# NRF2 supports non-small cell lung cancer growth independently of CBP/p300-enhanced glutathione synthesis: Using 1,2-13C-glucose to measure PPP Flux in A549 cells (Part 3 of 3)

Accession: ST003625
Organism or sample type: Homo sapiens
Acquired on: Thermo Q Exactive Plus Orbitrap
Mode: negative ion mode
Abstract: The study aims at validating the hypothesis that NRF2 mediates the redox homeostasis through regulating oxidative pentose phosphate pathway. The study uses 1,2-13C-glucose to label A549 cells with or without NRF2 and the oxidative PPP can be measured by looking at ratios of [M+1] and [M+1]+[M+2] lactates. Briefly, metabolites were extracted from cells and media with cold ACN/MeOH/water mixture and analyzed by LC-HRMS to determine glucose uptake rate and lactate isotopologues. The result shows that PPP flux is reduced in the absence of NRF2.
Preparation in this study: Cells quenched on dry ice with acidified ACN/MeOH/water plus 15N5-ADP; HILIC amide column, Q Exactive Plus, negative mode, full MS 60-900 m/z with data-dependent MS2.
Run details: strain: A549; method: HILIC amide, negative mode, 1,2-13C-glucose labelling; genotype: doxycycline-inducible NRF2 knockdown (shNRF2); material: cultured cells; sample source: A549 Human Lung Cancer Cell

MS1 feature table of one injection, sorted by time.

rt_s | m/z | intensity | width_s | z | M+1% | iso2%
210 | 130.050 | 1.9e6 | 4 | - | - | -
210 | 148.989 | 5.1e5 | 4 | - | - | -
210 | 292.987 | 4.0e5 | 9 | - | - | -
211 | 92.033 | 3.2e6 | 8 | - | - | -
211 | 135.067 | 8.2e5 | 4 | - | - | -
211 | 125.899 | 7.2e5 | 4 | - | - | -
211 | 132.057 | 3.7e5 | 4 | - | - | -
211 | 177.956 | 3.0e5 | 7 | - | - | -
211 | 88.039 | 6.0e5 | 6 | - | - | -
212 | 132.867 | 8.2e5 | 10 | - | - | -
212 | 113.024 | 7.1e5 | 2 | - | - | -
212 | 224.999 | 3.9e5 | 10 | - | - | -
212 | 134.864 | 3.9e5 | 11 | - | - | -
212 | 111.019 | 1.9e6 | 10 | - | - | -
213 | 123.901 | 3.0e6 | 4 | - | - | -
213 | 275.106 | 3.0e5 | 5 | - | - | -
213 | 353.193 | 4.1e5 | 2 | - | - | -
213 | 130.089 | 2.9e5 | 2 | - | - | -
213 | 339.904 | 2.9e5 | 9 | - | - | -
213 | 115.030 | 2.2e6 | 4 | - | - | -
213 | 145.050 | 1.1e6 | 3 | - | - | -
213 | 117.018 | 3.3e5 | 2 | - | - | -
214 | 159.018 | 4.3e6 | 12 | - | - | -
214 | 270.091 | 1.2e6 | 9 | - | - | -
214 | 132.011 | 3.5e5 | 3 | - | - | -
214 | 312.095 | 3.0e5 | 2 | - | - | -
214 | 83.024 | 3.0e5 | 3 | - | - | -
214 | 146.907 | 3.3e5 | 8 | - | - | -
214 | 393.043 | 3.1e5 | 6 | - | - | -
214 | 248.986 | 3.0e5 | 6 | - | - | -
214 | 89.050 | 1.1e6 | 4 | - | - | -
214 | 88.997 | 9.6e5 | 4 | - | - | -
214 | 125.035 | 3.3e5 | 22 | - | - | -
215 | 87.008 | 9.0e5 | 16 | - | - | -
215 | 115.030 | 3.0e6 | 1 | - | - | -
215 | 248.962 | 5.2e5 | 6 | - | - | -
215 | 89.015 | 5.2e5 | 4 | - | - | -
215 | 186.113 | 1.4e6 | 15 | - | - | -
215 | 119.034 | 1.1e6 | 4 | - | - | -
215 | 337.906 | 5.6e5 | 10 | - | - | -
